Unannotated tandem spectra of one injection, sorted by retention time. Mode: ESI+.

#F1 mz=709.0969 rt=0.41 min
88.075 23
437.166 4
540.007 5
622.030 100
623.034 18
624.032 7

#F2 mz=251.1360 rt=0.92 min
115.959 3
117.032 6
123.079 4
135.045 21
145.026 18
163.038 100
164.042 7
165.044 4
180.941 3

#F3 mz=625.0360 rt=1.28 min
393.971 2
455.987 2
475.993 2
477.989 5
540.006 12
558.016 4
622.028 100
623.032 19

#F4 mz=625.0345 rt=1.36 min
393.971 3
455.987 2
475.995 2
477.989 5
540.006 12
558.016 4
622.029 100
623.032 20

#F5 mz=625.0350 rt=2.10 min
393.971 3
475.993 2
477.989 4
540.006 11
558.017 4
622.029 100
623.032 19

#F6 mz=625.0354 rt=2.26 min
393.971 3
455.988 2
475.994 3
477.989 5
540.006 12
558.018 4
622.029 100
623.032 20

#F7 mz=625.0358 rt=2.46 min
393.970 3
455.988 2
475.994 3
477.989 5
540.007 12
558.017 4
622.029 100
623.032 20

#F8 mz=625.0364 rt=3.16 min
393.971 2
455.987 2
475.994 2
477.989 4
540.006 11
558.016 4
622.029 100
623.032 19

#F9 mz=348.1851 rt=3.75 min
112.114 5
123.044 100
123.084 5
124.047 15
129.138 6
145.050 5
165.053 11
222.112 64
223.113 10
293.136 5
293.189 10

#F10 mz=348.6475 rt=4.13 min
100.075 6
112.112 19
123.043 100
129.137 11
136.024 6
137.059 8
155.015 8
163.039 8
165.054 33
165.977 10
166.059 9
166.986 16
167.016 14
167.993 50
168.992 7
176.016 28
194.044 7
220.096 10
222.113 96
223.115 16
233.074 63
234.075 9
252.070 12
253.073 9
288.014 31
293.189 6
302.035 10
330.024 21

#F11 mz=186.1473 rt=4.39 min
102.033 4
108.003 31
109.008 4
122.005 26
123.010 4
130.040 7
132.998 3
138.967 7
165.978 100
166.982 19
167.973 12
183.989 4

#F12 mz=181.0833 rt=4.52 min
102.034 3
108.003 31
122.005 29
123.082 3
130.040 8
132.998 3
138.966 10
165.977 100
166.986 6

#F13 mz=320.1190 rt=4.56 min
123.044 100
124.045 7
136.021 5
143.001 5
163.038 11
164.044 6
164.069 5
165.054 10
165.979 7
166.985 16
167.994 42
168.995 7
176.013 7
177.058 6
193.087 5
209.077 6
222.111 34
223.113 10
230.081 5
233.070 5
255.041 6
265.063 5
288.013 20
289.018 6

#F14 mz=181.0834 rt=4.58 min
78.035 3
90.035 3
108.002 27
122.005 31
123.081 8
130.039 8
133.000 4
138.966 6
164.968 3
165.977 100
166.986 7

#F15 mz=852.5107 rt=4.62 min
852.511 100

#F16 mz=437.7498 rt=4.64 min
71.045 3
97.063 3
98.098 4
117.034 5
137.057 3
145.028 40
149.060 5
175.028 4
177.054 100
178.055 3
194.124 3
209.079 3
237.112 3
248.123 4
251.090 4
253.106 3
265.156 5
267.123 3
349.199 3
398.342 18
399.347 7
435.205 3
437.750 12

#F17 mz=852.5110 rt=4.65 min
852.511 100

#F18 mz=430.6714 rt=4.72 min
112.114 8
121.066 5
123.043 51
124.045 9
129.139 6
163.040 6
165.053 20
166.984 9
167.993 22
168.993 9
209.081 6
221.133 7
222.111 100
223.110 15
233.071 9
255.034 9
255.115 6
271.111 7
288.015 15
292.176 5
293.186 19
294.188 5
297.041 8
302.028 9
330.030 16
387.080 18
388.093 9
430.676 5

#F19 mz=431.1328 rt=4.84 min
84.082 10
112.113 10
123.042 12
129.137 8
137.059 8
155.016 24
155.117 8
165.975 11
166.987 21
167.016 12
167.993 70
168.996 11
175.033 8
176.015 20
222.111 14
223.097 8
233.075 100
234.078 8
252.067 11
255.035 10
288.015 41
291.168 8
302.039 11
330.026 40
386.099 12
387.079 62
388.090 15
404.107 8

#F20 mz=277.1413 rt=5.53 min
109.102 7
139.006 8
171.033 9
173.051 11
191.107 8
197.043 7
201.046 100
219.056 49
220.061 14
277.143 21

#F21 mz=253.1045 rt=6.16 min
93.071 7
122.017 5
123.079 7
136.021 36
137.097 9
139.079 6
163.110 5
175.031 6
179.993 100
180.995 17
193.085 8
207.987 18
219.097 6
251.128 12

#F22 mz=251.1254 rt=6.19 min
107.088 4
121.025 5
123.079 5
136.020 26
165.028 4
179.993 100
186.970 6
193.086 9
207.988 11
251.128 5

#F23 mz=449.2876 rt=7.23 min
98.972 3
107.089 5
111.084 6
125.019 3
127.038 3
137.063 4
169.086 7
171.062 4
195.100 3
199.089 3
209.075 4
235.129 7
267.117 4
291.158 3
345.282 4
347.151 4
349.243 3
447.296 4
449.287 100

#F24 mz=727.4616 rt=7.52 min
123.042 4
124.998 2
137.057 2
164.082 1
181.085 2
184.073 58
185.076 1
193.083 1
195.098 2
197.077 2
209.076 3
223.094 1
237.110 5
251.092 1
255.120 1
293.137 1
337.272 2
339.290 3
341.154 1
363.291 4
367.170 1
385.189 2
397.188 2
425.216 1
459.223 1
724.387 1
725.377 2
727.461 100

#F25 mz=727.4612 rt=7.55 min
123.041 2
137.058 2
163.072 1
181.082 1
184.073 36
185.077 2
195.101 1
197.078 3
209.079 2
211.092 1
237.109 2
239.089 1
255.121 1
279.119 1
311.147 1
335.187 1
337.270 2
338.280 1
339.288 3
349.165 1
363.290 3
365.269 1
369.153 1
369.187 1
403.193 1
411.195 1
439.188 1
727.461 100

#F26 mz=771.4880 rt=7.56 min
123.041 5
137.058 5
169.080 2
181.083 3
184.073 29
185.078 4
195.098 2
197.077 4
209.077 3
211.093 3
221.116 2
223.094 2
235.129 2
237.111 3
239.091 2
239.124 2
295.117 2
297.131 2
337.200 2
341.164 2
351.179 2
375.258 2
413.183 3
415.188 2
627.540 3
629.548 2
768.579 2
771.487 100

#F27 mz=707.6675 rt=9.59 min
88.076 5
123.042 3
181.083 2
184.073 47
185.078 8
186.079 2
197.079 2
209.078 3
237.108 2
354.337 100
355.341 26
356.349 3
705.562 2

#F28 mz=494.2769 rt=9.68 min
109.101 3
123.041 6
123.081 3
123.118 4
167.994 100
168.997 11
169.989 5
191.068 2
193.084 3
209.076 2
237.110 4
251.123 2
476.263 5
477.272 2

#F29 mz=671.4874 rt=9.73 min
109.103 1
123.041 4
123.079 1
137.057 2
181.083 2
193.083 2
195.098 2
197.080 1
209.078 2
223.096 1
237.112 3
253.105 2
295.152 1
311.148 1
312.328 4
323.149 1
329.158 2
335.220 10
337.273 2
353.160 1
357.152 1
367.177 1
369.191 2
385.185 1
391.245 4
669.342 1
669.470 7
671.486 100

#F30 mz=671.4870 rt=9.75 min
121.062 3
123.041 10
137.057 4
181.084 6
193.084 6
195.099 5
197.080 4
209.080 3
211.094 3
223.095 3
237.109 7
253.107 3
255.120 3
283.115 3
295.151 3
311.148 5
312.330 5
313.166 3
329.158 4
335.220 8
339.140 3
341.157 4
367.174 4
369.186 4
385.182 3
391.245 4
669.474 16
671.487 100

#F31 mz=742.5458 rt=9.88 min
81.070 2
95.086 2
109.101 3
123.117 3
184.073 100
185.077 6
263.237 4
265.252 4
306.280 3
339.288 2
601.521 44
602.524 19
603.535 39
604.538 12
605.543 2
740.562 2

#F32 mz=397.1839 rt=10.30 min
109.100 2
121.062 2
123.042 5
134.096 16
135.100 3
193.084 3
209.079 8
223.095 3
267.122 3
322.253 3
323.262 5
394.348 100
395.351 40

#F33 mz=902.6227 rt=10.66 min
117.090 2
123.043 2
137.058 3
141.051 1
175.134 2
183.060 1
193.082 2
195.097 1
197.079 2
209.078 2
235.129 1
237.107 2
253.107 2
267.089 1
385.184 2
389.250 2
416.367 1
447.291 1
499.253 1
505.350 1
563.374 1
564.382 1
599.507 1
621.407 2
899.448 1
899.689 1
900.657 2
902.626 100

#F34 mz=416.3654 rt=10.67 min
122.072 3
123.080 4
149.096 2
150.068 18
151.075 100
152.080 18
164.083 3
177.091 9
191.106 21
192.110 3
205.122 4
416.365 24

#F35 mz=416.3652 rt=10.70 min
122.072 3
123.080 4
135.080 2
150.067 19
151.075 100
152.080 14
164.083 3
177.091 8
191.106 21
192.110 2
205.122 4
416.366 23

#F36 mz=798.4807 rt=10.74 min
95.086 2
123.042 2
133.102 2
135.118 3
167.993 100
168.997 10
169.989 7
184.073 53
185.076 5
197.079 2
237.110 2
259.205 6
277.217 3
333.243 3
335.258 3
337.274 11
338.278 3
351.252 4
613.480 4
780.469 20
781.475 14
782.474 5
795.605 3
796.614 2
798.481 19

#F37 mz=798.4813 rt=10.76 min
95.086 2
123.041 3
135.117 3
137.059 3
147.119 2
167.994 100
168.996 8
169.988 7
181.083 2
184.073 45
185.076 7
197.078 3
209.079 3
259.207 3
277.218 4
333.241 3
335.253 3
337.275 12
338.276 3
351.252 4
518.241 2
613.482 3
780.470 21
781.473 12
782.478 4
795.578 3
796.597 2
798.478 17

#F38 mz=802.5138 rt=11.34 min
123.042 2
167.993 100
168.996 11
169.990 11
261.221 3
263.239 2
279.232 3
335.259 3
337.274 5
339.290 9
340.292 2
353.271 2
355.285 3
784.499 24
785.505 12
786.500 5
802.511 12

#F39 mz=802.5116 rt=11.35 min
167.993 100
168.996 9
169.991 7
237.109 2
261.220 3
279.231 2
335.255 2
337.274 3
339.288 7
340.294 4
353.271 2
446.217 2
617.512 2
784.500 19
785.503 11
786.506 4
802.513 14

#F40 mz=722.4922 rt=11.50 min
383.141 2
439.205 15
440.207 4
495.267 89
496.270 28
497.274 5
551.329 100
552.333 38
553.337 8
607.391 95
608.396 40
609.399 8
663.455 65
664.458 31
665.461 7
685.437 14
686.436 3

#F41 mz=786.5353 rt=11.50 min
122.095 9
123.091 3
124.086 100
125.064 3
125.091 6
137.058 4
184.074 74
185.076 5
369.185 2
439.204 3
495.265 31
496.271 11
551.328 38
552.332 14
553.333 3
607.392 43
608.396 19
609.394 3
663.455 38
664.457 18
665.461 5
784.579 7

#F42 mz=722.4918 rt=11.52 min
383.140 2
439.205 18
440.207 5
495.267 93
496.270 29
497.273 4
551.330 100
552.333 38
553.335 7
607.392 94
608.396 39
609.399 7
663.454 66
664.457 30
665.461 8
685.437 13
686.439 3

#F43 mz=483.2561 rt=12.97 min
121.061 19
123.041 100
137.058 33
163.075 17
179.067 25
181.082 42
193.083 32
195.098 35
197.078 20
209.078 52
221.080 20
221.116 23
223.093 30
235.129 31
237.109 73
239.123 16
251.127 35
253.103 24
265.102 17
267.117 24
277.138 19
291.156 16
293.137 33
295.149 28
351.176 19
481.239 28
481.277 19
483.257 45

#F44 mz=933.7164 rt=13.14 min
123.041 1
181.082 1
193.085 1
197.078 1
209.078 1
251.123 1
255.122 2
265.143 1
267.121 2
269.133 1
283.021 7
283.114 1
286.991 15
305.000 1
335.218 16
336.221 2
337.228 1
367.171 1
499.253 1
653.477 8
654.478 4
654.550 1
655.485 1
675.531 1
930.710 1
931.529 16
931.693 5
933.716 100

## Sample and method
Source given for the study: food metagenome
Acquired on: maXis
Preparation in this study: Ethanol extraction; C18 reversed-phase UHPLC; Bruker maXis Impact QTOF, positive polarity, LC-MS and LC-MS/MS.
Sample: method: C18 RP-UHPLC, maXis Impact, positive mode; setting: Amazon food; material: food; food: Sweted meat empanada; extract: ethanol
Project: UrbanizationGradient Foods
Keywords: food, amazon
